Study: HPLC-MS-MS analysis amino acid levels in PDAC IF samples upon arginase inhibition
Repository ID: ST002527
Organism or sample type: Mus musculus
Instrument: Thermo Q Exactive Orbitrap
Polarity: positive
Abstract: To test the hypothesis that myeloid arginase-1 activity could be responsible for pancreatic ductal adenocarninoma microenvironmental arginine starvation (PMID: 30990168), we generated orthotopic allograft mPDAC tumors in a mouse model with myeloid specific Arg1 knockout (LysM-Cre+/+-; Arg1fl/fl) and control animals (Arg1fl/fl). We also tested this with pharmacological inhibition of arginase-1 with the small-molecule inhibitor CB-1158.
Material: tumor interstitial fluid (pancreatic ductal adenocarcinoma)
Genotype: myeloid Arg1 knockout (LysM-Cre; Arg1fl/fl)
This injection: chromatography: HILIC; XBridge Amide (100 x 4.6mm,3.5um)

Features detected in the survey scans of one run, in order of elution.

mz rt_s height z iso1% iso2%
243.099 265 2.9e5 - - -
174.149 265 2.3e5 - - -
448.266 265 2.2e5 - - -
252.157 265 2.0e5 - - -
244.034 265 1.8e5 - - -
453.221 265 1.4e5 - - -
97.053 265 1.3e5 - - -
422.284 265 1.3e5 - - -
438.341 265 1.3e5 - - -
106.291 265 1.3e5 - - -
400.271 265 1.0e5 - - -
248.185 265 7.2e4 - - -
386.275 265 6.9e4 - - -
101.381 265 6.0e4 - - -
142.123 265 5.9e4 - - -
116.891 265 5.9e4 - - -
96.927 265 5.8e4 - - -
186.828 265 4.8e4 - - -
102.298 265 4.5e4 - - -
124.999 265 4.1e4 - - -
246.784 265 3.9e4 - - -
143.081 265 3.7e4 - - -
110.071 265 3.4e4 - - -
137.046 265 3.4e4 - - -
126.091 265 3.0e4 - - -
201.160 267 3.9e5 - - -
289.231 267 2.1e5 - - -
343.188 267 2.0e5 - - -
242.284 267 1.5e5 - - -
84.057 267 1.5e5 - - -
190.144 267 1.3e5 - - -
496.385 267 9.9e4 - - -
306.238 267 9.1e4 - - -
75.057 267 5.7e4 - - -
254.115 267 5.5e4 - - -
217.155 267 3.9e4 - - -
256.300 268 6.1e5 - - -
299.161 268 4.2e5 - - -
456.404 268 1.7e5 - - -
298.274 268 1.6e5 - - -
229.084 268 1.6e5 - - -
337.118 268 8.2e4 - - -
213.110 268 4.6e4 - - -
240.028 268 2.9e4 - - -
454.389 269 5.5e5 1 24 -
452.373 269 3.6e5 - - -
460.311 269 3.1e5 - - -
450.358 269 2.5e5 - - -
416.285 269 2.4e5 - - -
214.253 269 2.3e5 - - -
232.136 269 2.2e5 - - -
191.128 269 2.1e5 - - -
393.188 269 2.0e5 - - -
328.233 269 1.8e5 - - -
446.294 269 1.7e5 - - -
349.162 269 1.6e5 - - -
490.321 269 1.5e5 - - -
83.058 269 1.1e5 - - -
198.149 269 8.9e4 - - -
286.310 269 6.9e4 - - -
155.118 269 5.6e4 - - -
270.191 269 5.4e4 - - -
416.373 269 5.3e4 - - -
203.139 269 5.3e4 - - -
170.117 269 3.8e4 - - -
370.295 271 6.6e5 1 19 -
494.324 271 5.9e5 1 24 -
480.344 271 5.9e5 1 30 -
402.358 271 5.2e5 1 27 -
464.313 271 4.2e5 1 22 -
396.310 271 3.9e5 1 25 -
482.324 271 3.6e5 1 27 -
481.240 271 3.3e5 - - -
370.259 271 3.2e5 1 23 67
437.214 271 2.9e5 1 22 -
466.329 271 2.7e5 1 35 -
422.325 271 2.7e5 - - -
468.308 271 2.7e5 - - -
344.279 271 2.4e5 - - -
480.308 271 2.4e5 - - -
414.357 271 2.3e5 - - -
228.268 271 2.1e5 - - -
467.225 271 2.0e5 - - -
423.198 271 1.9e5 - - -
416.337 271 1.8e5 - - -
444.368 271 1.8e5 - - -
368.279 271 1.8e5 1 28 -
478.292 271 1.8e5 - - -
430.389 271 1.8e5 - - -
454.292 271 1.7e5 - - -
394.295 271 1.6e5 - - -
329.316 271 1.6e5 - - -
462.298 271 1.6e5 - - -
374.326 271 1.5e5 - - -
379.173 271 1.4e5 - - -
440.337 271 1.4e5 - - -
442.352 271 1.3e5 - - -
467.300 271 1.3e5 - - -
402.269 271 1.2e5 - - -
163.133 271 1.2e5 - - -
